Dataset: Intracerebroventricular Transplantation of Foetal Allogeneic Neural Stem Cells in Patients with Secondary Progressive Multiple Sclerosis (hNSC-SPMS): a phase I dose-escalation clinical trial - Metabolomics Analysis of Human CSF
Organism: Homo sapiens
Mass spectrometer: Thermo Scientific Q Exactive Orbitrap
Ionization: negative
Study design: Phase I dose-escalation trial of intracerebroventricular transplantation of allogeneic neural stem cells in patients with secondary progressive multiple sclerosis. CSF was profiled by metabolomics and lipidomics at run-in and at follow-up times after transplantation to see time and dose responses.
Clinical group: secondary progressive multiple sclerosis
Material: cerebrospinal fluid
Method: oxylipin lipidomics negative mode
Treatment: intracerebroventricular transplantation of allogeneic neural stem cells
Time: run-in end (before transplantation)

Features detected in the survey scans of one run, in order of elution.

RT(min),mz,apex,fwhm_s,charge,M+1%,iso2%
2.16,304.9329,4.6e4,3,-,-,-
2.16,441.9595,4.0e4,2,-,-,-
2.16,381.0264,3.5e4,4,-,-,-
2.16,155.0705,3.3e4,110,-,-,-
2.16,271.1192,3.0e4,33,-,-,-
2.16,150.0119,2.9e4,8,-,-,-
2.16,221.9748,2.8e4,4,-,-,-
2.16,229.0114,2.6e4,3,-,-,-
2.16,364.8910,2.5e4,4,-,-,-
2.16,212.0453,2.4e4,2,-,-,-
2.16,413.8939,2.4e4,2,-,-,-
2.16,256.2364,2.4e4,83,-,-,-
2.16,410.8961,2.3e4,3,-,-,-
2.16,305.9692,2.3e4,2,-,-,-
2.16,324.0158,2.3e4,5,-,-,-
2.16,297.9394,2.2e4,4,-,-,-
2.16,257.0076,2.1e4,2,-,-,-
2.16,351.9148,2.1e4,5,-,-,-
2.16,255.0108,2.5e5,4,-,-,-
2.16,211.0460,2.4e5,3,-,-,-
2.16,281.0102,2.1e5,4,-,-,-
2.16,431.9616,2.0e5,4,-,-,-
2.16,289.9061,1.7e5,5,-,-,-
2.16,167.0369,1.4e5,23,-,-,-
2.16,307.9481,1.1e5,5,-,-,-
2.16,265.9652,7.7e4,4,-,-,-
2.16,355.0474,7.7e4,3,-,-,-
2.16,256.9338,6.6e4,4,-,-,-
2.16,375.0535,6.1e4,3,-,-,-
2.16,308.9927,5.2e4,3,-,-,-
2.16,266.9628,5.0e4,4,-,-,-
2.16,307.9322,4.9e4,3,-,-,-
2.16,267.9641,4.8e4,3,-,-,-
2.16,496.0146,4.3e4,3,-,-,-
2.16,223.9738,4.0e4,3,-,-,-
2.16,262.9703,3.7e4,4,-,-,-
2.16,345.9587,3.6e4,5,-,-,-
2.16,306.9311,2.8e4,3,-,-,-
2.16,253.9737,2.7e4,4,-,-,-
2.16,326.9258,2.6e4,3,-,-,-
2.16,308.9838,2.6e4,5,-,-,-
2.16,312.9344,2.6e4,3,-,-,-
2.16,661.9982,2.5e4,21,-,-,-
2.16,232.9757,2.5e4,74,-,-,-
2.16,236.9706,2.2e4,4,-,-,-
2.17,307.9844,2.6e5,6,-,-,-
2.17,291.9032,1.3e5,5,-,-,-
2.17,359.9462,9.4e4,6,-,-,-
2.17,310.9315,9.2e4,4,-,-,-
2.17,146.9224,7.7e4,11,-,-,-
2.17,349.9173,5.4e4,5,-,-,-
2.17,227.0925,5.3e4,23,-,-,-
2.17,315.9200,4.1e4,4,-,-,-
2.17,216.1239,3.8e4,145,-,-,-
2.17,293.9002,3.0e4,5,-,-,-
2.17,197.0816,2.9e4,38,-,-,-
2.17,267.0725,2.7e4,93,-,-,-
2.17,272.9738,2.5e4,3,-,-,-
2.17,227.2015,2.4e4,20,-,-,-
2.17,265.9744,2.2e4,6,-,-,-
2.17,443.9576,2.2e4,3,-,-,-
2.17,283.9647,2.2e4,5,-,-,-
2.18,541.2661,8.0e4,3,1,29,-
2.18,322.0000,5.1e4,6,-,-,-
2.18,279.0309,4.4e4,5,-,-,-
2.18,356.9878,3.1e4,5,-,-,-
2.18,313.9411,2.1e4,3,-,-,-
2.18,135.0441,7.5e4,150,-,-,-
2.18,224.0316,5.1e4,4,-,-,-
2.18,155.1069,3.0e4,23,-,-,-
2.19,199.0972,6.0e4,41,-,-,-
2.19,329.1610,2.3e4,22,-,-,-
2.20,213.1130,5.2e4,39,-,-,-
2.20,257.1034,5.0e4,30,-,-,-
2.20,422.0710,5.1e4,2,-,-,-
2.20,299.1503,3.1e4,24,-,-,-
2.20,271.9400,2.8e4,5,-,-,-
2.21,327.9759,1.0e5,3,-,-,-
2.21,329.9732,5.2e4,3,-,-,-
2.21,348.0339,4.8e4,3,-,-,-
2.21,225.1130,3.6e4,21,-,-,-
2.21,363.9531,2.7e4,2,-,-,-
2.21,285.1348,2.5e4,25,-,-,-
2.21,185.0997,2.4e4,2,-,-,-
2.21,338.0050,2.4e4,2,-,-,-
2.21,365.9506,2.2e4,2,-,-,-
2.22,211.0974,3.7e4,18,-,-,-
2.22,141.0911,2.3e4,17,-,-,-
2.22,121.0283,1.4e5,179,-,-,-
2.22,275.1508,2.3e4,9,-,-,-
2.23,138.0186,8.1e4,4,-,-,-
2.23,168.9886,2.9e4,19,-,-,-
2.24,154.9953,2.9e4,79,-,-,-
2.24,216.9666,2.6e4,129,-,-,-
2.24,171.9461,2.4e4,97,-,-,-
2.24,214.1446,5.1e4,3,-,-,-
2.24,222.6788,4.7e4,3,-,-,-
2.24,189.9563,2.9e4,49,-,-,-
2.24,315.1453,2.5e4,20,-,-,-
2.25,539.2502,9.7e4,2,-,-,-
2.25,459.9991,8.2e4,3,1,35,-
2.25,255.1967,3.9e4,147,-,-,-
2.25,187.9412,3.2e4,127,-,-,-
2.25,263.0088,3.0e4,48,-,-,-
2.25,188.1003,2.9e4,12,-,-,-
2.25,168.0295,2.6e4,5,-,-,-
2.25,283.0076,2.5e4,2,-,-,-
2.25,287.9417,2.4e4,51,-,-,-
2.25,285.0655,2.2e4,1,-,-,-
2.25,277.0158,2.9e5,3,-,-,-
2.25,365.9039,2.2e5,3,1,20,72
2.25,242.0378,2.1e5,3,1,10,-
2.25,226.0065,1.8e5,3,-,-,-
2.25,287.0447,1.7e5,3,-,-,-
2.25,340.9644,1.7e5,3,1,25,23
2.25,243.0357,1.7e5,3,-,-,-
2.25,227.0042,1.3e5,3,-,-,-
2.25,279.0128,1.3e5,3,-,-,-
2.25,485.9778,1.2e5,3,1,26,-
2.25,330.9354,8.0e4,2,-,-,-
2.25,291.0162,7.8e4,3,-,-,-
2.25,223.3758,7.4e4,3,-,-,-
2.25,294.9584,6.9e4,2,-,-,-
2.25,343.9620,6.4e4,3,-,-,-
2.25,296.9591,6.2e4,3,-,-,-
2.25,285.0034,5.3e4,3,-,-,-
2.25,331.0711,4.7e4,2,-,-,-
2.25,383.9828,4.5e4,2,-,-,-
2.25,331.0090,4.2e4,3,-,-,-
2.25,278.0146,4.1e4,2,-,-,-
2.25,507.9599,4.1e4,3,-,-,-
2.25,369.8977,3.9e4,3,-,-,-
2.25,375.9328,3.8e4,2,-,-,-
2.25,248.9604,3.7e4,62,-,-,-
2.25,273.1351,3.4e4,42,-,-,-
2.25,511.1165,3.0e4,61,-,-,-
2.25,286.9700,3.0e4,89,-,-,-
2.25,288.0443,3.0e4,1,-,-,-
2.25,384.9911,2.8e4,1,-,-,-
2.25,408.9519,2.7e4,2,-,-,-
2.25,756.0740,2.6e4,1,-,-,-
2.25,743.1404,2.5e4,87,-,-,-
2.25,385.9800,2.5e4,2,-,-,-
2.25,269.1398,2.3e4,27,-,-,-
2.26,331.9243,2.3e5,3,-,-,-
2.26,311.0029,1.2e5,3,-,-,-
2.26,330.9267,8.8e4,3,1,31,42
2.26,309.0141,6.1e4,3,-,-,-
2.26,209.0789,5.2e4,12,-,-,-
2.26,327.9319,4.3e4,3,-,-,-
2.26,167.0193,4.1e4,3,-,-,-
2.26,183.1020,3.9e4,27,-,-,-
2.26,389.9388,3.9e4,2,-,-,-
2.26,335.9610,3.2e4,6,-,-,-
2.26,332.9334,3.0e4,2,-,-,-
2.26,297.9566,3.0e4,2,-,-,-
2.26,298.9540,2.9e4,2,-,-,-
2.26,333.9329,2.9e4,2,-,-,-
2.26,730.1798,2.5e4,64,-,-,-
2.26,185.0422,2.4e4,44,-,-,-
2.26,230.9136,2.4e4,46,-,-,-
2.26,337.9606,2.2e4,2,-,-,-
2.27,187.0970,2.7e5,14,-,-,-
2.27,153.0912,3.6e4,23,-,-,-
2.27,172.1052,3.3e4,14,-,-,-
2.27,253.2174,3.3e4,89,-,-,-
2.27,125.0961,2.9e4,17,-,-,-
2.27,145.9662,2.8e4,46,-,-,-
2.27,111.0551,2.6e4,3,-,-,-
2.27,283.1190,2.4e4,16,-,-,-
2.27,333.9216,2.4e4,2,-,-,-
2.27,234.9111,2.3e4,53,-,-,-
2.27,375.1668,2.2e4,2,-,-,-
2.27,198.1130,2.1e4,3,-,-,-
2.27,167.0706,2.1e4,27,-,-,-
2.27,164.9265,1.2e5,109,-,-,-
2.27,199.0219,3.1e4,52,-,-,-
2.27,127.0753,2.3e4,50,-,-,-
2.27,152.0708,2.1e4,66,-,-,-
2.28,213.0223,1.3e5,3,-,-,-
2.29,171.1019,2.2e5,35,-,-,-
2.30,239.0909,3.1e4,21,-,-,-
2.30,200.9487,2.1e4,64,-,-,-
2.30,233.9466,3.6e4,71,-,-,-
2.30,113.0596,2.3e4,41,-,-,-
2.30,182.8960,2.2e4,14,-,-,-
2.31,136.8933,2.9e4,12,-,-,-
2.31,283.1555,2.4e4,15,-,-,-
2.32,146.9224,6.5e4,5,-,-,-
2.32,576.1159,5.5e4,2,-,-,-
2.32,421.9403,4.2e4,3,-,-,-
2.32,612.0927,3.4e4,2,-,-,-
2.32,474.0088,2.5e4,3,-,-,-
2.32,352.9916,2.5e4,2,-,-,-
2.32,556.0567,2.3e4,2,-,-,-
2.32,528.0193,2.2e4,2,-,-,-
2.32,297.0753,2.9e5,3,1,9,42
2.32,385.9636,1.7e5,3,1,17,70
2.32,361.0236,1.7e5,3,1,14,19
2.32,406.0211,1.4e5,3,1,20,-
2.32,395.9921,8.0e4,3,-,-,-
2.32,506.0371,8.0e4,3,1,28,-
2.32,150.9877,7.3e4,3,-,-,-
2.32,364.0218,6.2e4,3,-,-,-
2.32,351.1305,6.1e4,3,-,-,-
2.32,350.9946,5.5e4,3,-,-,-
2.32,405.1921,5.3e4,2,-,-,-
2.32,341.0649,4.6e4,3,-,-,-
2.32,303.1455,4.5e4,5,-,-,-
2.32,329.1762,4.5e4,2,-,-,-
2.32,404.0417,4.0e4,3,-,-,-
2.32,429.0108,3.7e4,3,-,-,-
2.32,339.9196,3.6e4,70,-,-,-
2.32,423.9372,3.5e4,3,-,-,-
2.32,323.0543,3.4e4,3,-,-,-
2.32,480.0585,3.3e4,3,-,-,-
2.32,377.0675,3.1e4,3,-,-,-
2.32,243.0879,3.0e4,4,-,-,-
2.32,397.9888,3.0e4,3,-,-,-
2.32,329.0736,3.0e4,4,-,-,-
2.32,305.0885,2.9e4,4,-,-,-
2.32,389.9572,2.5e4,2,-,-,-
2.32,302.0052,2.3e4,2,-,-,-
2.32,452.0452,2.2e4,2,-,-,-
2.32,282.9950,2.1e4,2,-,-,-
2.32,378.0261,2.1e4,2,-,-,-
2.33,301.0061,1.3e5,4,-,-,-
2.33,300.0256,7.7e4,3,-,-,-
2.33,301.0236,6.5e4,4,-,-,-
2.33,259.0828,3.9e4,5,-,-,-
2.33,261.5391,3.6e4,2,-,-,-
2.33,260.6569,2.5e4,2,-,-,-
2.34,353.0139,3.4e4,2,-,-,-
2.35,141.0911,2.2e4,19,-,-,-
2.36,257.1397,5.6e4,18,-,-,-
2.36,407.2079,1.2e5,2,1,24,-
2.36,146.9223,6.3e4,3,-,-,-
2.37,225.9154,4.5e4,64,-,-,-
2.38,185.0817,6.1e4,112,-,-,-
2.38,219.8453,2.4e4,7,-,-,-
2.38,207.9308,8.9e4,71,-,-,-
2.38,156.9585,2.1e4,65,-,-,-
2.39,411.1582,2.1e5,5,-,-,-
2.39,413.1551,7.4e4,3,-,-,-
2.39,164.9303,3.5e4,70,-,-,-
2.39,231.9675,3.0e4,49,-,-,-
2.40,235.9260,1.3e5,72,-,-,-
2.40,146.9222,6.5e4,2,-,-,-
2.40,428.0929,4.7e4,4,-,-,-
2.40,465.2131,2.5e4,4,-,-,-
2.41,235.9444,1.4e5,70,-,-,-
2.41,412.1617,5.7e4,4,-,-,-
2.41,551.1483,3.5e4,93,-,-,-
2.41,500.0906,3.1e4,67,-,-,-
2.41,281.9502,3.1e4,70,-,-,-
2.41,176.9978,2.1e4,59,-,-,-
2.41,291.0161,1.4e5,3,-,-,-
2.41,383.9824,9.8e4,3,-,-,-
2.41,329.9274,8.4e4,3,-,-,-
2.41,227.1287,4.8e4,69,-,-,-
2.41,157.0973,4.5e4,61,-,-,-
2.41,339.9560,4.2e4,2,-,-,-
2.41,245.1396,3.9e4,16,-,-,-
2.41,363.9086,2.8e4,3,-,-,-
2.41,344.9605,2.7e4,1,-,-,-
2.41,447.0644,2.7e4,44,-,-,-
2.41,756.0744,2.6e4,2,-,-,-
2.41,285.0655,2.4e4,6,-,-,-
2.41,431.9856,2.4e4,1,-,-,-
2.41,534.0012,2.4e4,1,-,-,-
2.41,331.9335,2.4e4,5,-,-,-
2.41,269.0343,2.2e4,2,-,-,-
2.41,190.9494,2.1e4,59,-,-,-
2.42,375.9328,3.0e5,3,1,18,41
2.42,340.9639,2.5e5,2,1,18,17
2.42,242.0377,2.0e5,2,-,-,-
2.42,385.9618,2.0e5,3,1,22,-
2.42,226.0065,1.8e5,3,-,-,-
2.42,227.0042,1.6e5,2,-,-,-
2.42,277.0158,1.6e5,2,-,-,-
2.42,303.9890,1.6e5,72,1,12,-
2.42,357.0081,1.6e5,3,1,16,-
2.42,185.1177,1.4e5,123,-,-,-
2.42,485.9776,1.1e5,3,1,26,-
2.42,331.0090,9.8e4,3,-,-,-
2.42,287.0447,9.6e4,3,-,-,-
2.42,330.9354,8.6e4,3,-,-,-
2.42,343.9618,7.9e4,3,-,-,-
2.42,279.0128,7.4e4,2,-,-,-
2.42,369.8977,7.2e4,3,-,-,-
2.42,459.9991,5.4e4,2,-,-,-
2.42,357.9667,5.3e4,2,-,-,-
2.42,309.0141,5.2e4,3,-,-,-
2.42,240.0638,4.6e4,34,-,-,-
2.42,332.9324,4.4e4,2,-,-,-
2.42,331.0710,4.1e4,3,-,-,-
2.42,507.9595,3.7e4,1,-,-,-
2.42,137.0234,3.6e4,128,-,-,-
2.42,729.1792,3.4e4,137,-,-,-
2.42,127.0389,3.3e4,20,-,-,-
2.42,283.0862,3.3e4,2,-,-,-
2.42,331.9242,3.1e4,3,-,-,-
2.42,355.0286,2.7e4,2,-,-,-
2.42,419.9592,2.6e4,2,-,-,-
2.42,573.1095,2.6e4,36,-,-,-
2.42,373.9374,2.6e4,1,-,-,-
2.42,333.9328,2.5e4,1,-,-,-
2.42,210.9500,2.5e4,65,-,-,-
2.42,408.9514,2.4e4,2,-,-,-
2.42,435.9444,2.3e4,1,-,-,-
2.42,204.9662,2.3e4,89,-,-,-
2.42,425.9158,2.3e4,3,-,-,-
2.43,300.0256,1.4e5,3,-,-,-
2.43,146.9224,6.7e4,8,-,-,-
2.43,223.3759,6.4e4,3,-,-,-
2.43,405.9254,3.9e4,3,-,-,-
2.43,657.1585,2.8e4,99,-,-,-
2.43,285.9273,2.1e4,6,-,-,-
2.43,301.0234,9.5e4,3,-,-,-
2.43,222.6795,6.5e4,3,-,-,-
2.43,267.9290,3.9e4,63,-,-,-
2.43,353.0138,3.6e4,2,-,-,-
2.43,171.0193,3.5e4,151,-,-,-
2.43,229.8741,3.0e4,66,-,-,-
2.43,236.9121,2.9e4,43,-,-,-
2.43,403.1975,2.1e4,4,-,-,-
2.44,144.9423,2.3e4,72,-,-,-
2.45,270.0788,1.4e5,2,1,19,-
2.45,187.1334,6.0e4,51,-,-,-
2.45,355.9694,3.2e4,3,-,-,-
2.45,290.9405,2.5e4,54,-,-,-
2.45,130.0498,2.2e4,65,-,-,-
2.46,201.1128,1.4e5,10,1,10,-
2.46,289.1661,3.2e4,3,-,-,-
2.46,175.9588,3.1e4,97,-,-,-
2.47,381.2034,8.8e4,5,-,-,-
2.47,302.0050,2.8e4,3,-,-,-
2.48,301.0060,1.3e5,3,-,-,-
2.48,285.0898,2.7e4,2,-,-,-
2.48,303.0029,2.2e4,2,-,-,-
2.50,159.1018,8.1e4,8,-,-,-
2.50,228.1603,7.0e4,4,-,-,-
2.51,296.0023,2.2e4,63,-,-,-
2.51,253.9552,8.2e4,70,-,-,-
2.51,320.8866,3.5e4,134,-,-,-
2.51,229.0540,2.2e4,2,-,-,-
2.52,300.0257,9.1e4,3,-,-,-
2.52,405.9257,2.6e4,2,-,-,-
2.52,255.1350,2.2e4,62,-,-,-
2.53,301.0236,7.5e4,3,-,-,-
2.53,367.0141,2.5e4,2,-,-,-
2.53,353.0140,2.4e4,3,-,-,-
2.53,586.9821,2.1e4,48,-,-,-
2.53,307.8562,4.1e4,67,-,-,-
2.53,257.9137,3.4e4,52,-,-,-
2.53,660.0006,2.6e4,49,-,-,-
2.56,104.9267,2.6e4,65,-,-,-
2.57,152.9776,5.9e4,71,-,-,-
2.57,250.9819,3.1e4,60,-,-,-
2.57,225.8971,2.5e4,63,-,-,-
2.58,239.9493,4.3e4,69,-,-,-
2.58,417.2135,4.2e4,5,-,-,-
2.58,237.0440,2.7e4,4,-,-,-
2.58,359.1505,2.2e4,3,-,-,-
2.59,309.1020,6.3e4,4,-,-,-
2.60,130.9826,3.9e4,145,-,-,-
2.60,287.1505,2.3e4,10,-,-,-
2.61,487.2553,4.9e4,5,-,-,-
2.61,367.1587,3.3e4,2,-,-,-
2.62,152.0344,2.9e4,15,-,-,-
2.62,195.8104,2.7e4,41,-,-,-
2.63,291.8841,2.1e4,62,-,-,-
2.63,371.1900,2.4e4,2,-,-,-
2.64,127.0389,3.0e4,8,-,-,-
2.65,243.0358,1.4e5,2,-,-,-
2.65,211.0460,1.4e5,2,-,-,-
2.65,168.9986,8.8e4,2,-,-,-
2.65,151.9875,5.3e4,2,-,-,-
2.65,385.9619,5.2e4,2,-,-,-
2.65,271.1555,5.2e4,8,-,-,-
2.65,118.9257,4.6e4,26,-,-,-
2.65,375.9329,4.2e4,2,-,-,-
2.65,152.9846,2.8e4,2,-,-,-
2.65,330.9353,2.4e4,2,-,-,-
2.65,287.0448,2.9e5,2,-,-,-
2.65,242.0378,1.9e5,2,1,11,-
2.65,365.9039,8.3e4,3,1,27,60
2.65,146.9224,6.9e4,12,-,-,-
2.65,340.9639,6.2e4,2,-,-,-
2.65,288.0438,4.5e4,2,-,-,-
2.65,277.0159,4.0e4,2,-,-,-
2.65,172.8293,3.4e4,77,-,-,-
2.65,152.9672,3.1e4,2,-,-,-
2.65,289.0415,2.5e4,2,-,-,-
2.66,126.8799,2.1e4,42,-,-,-
2.67,168.8355,4.6e4,75,-,-,-
2.68,243.0696,6.6e4,3,-,-,-
2.69,215.1286,1.3e5,10,-,-,-
2.69,181.8968,3.9e4,61,-,-,-
2.69,207.8364,3.9e4,50,-,-,-
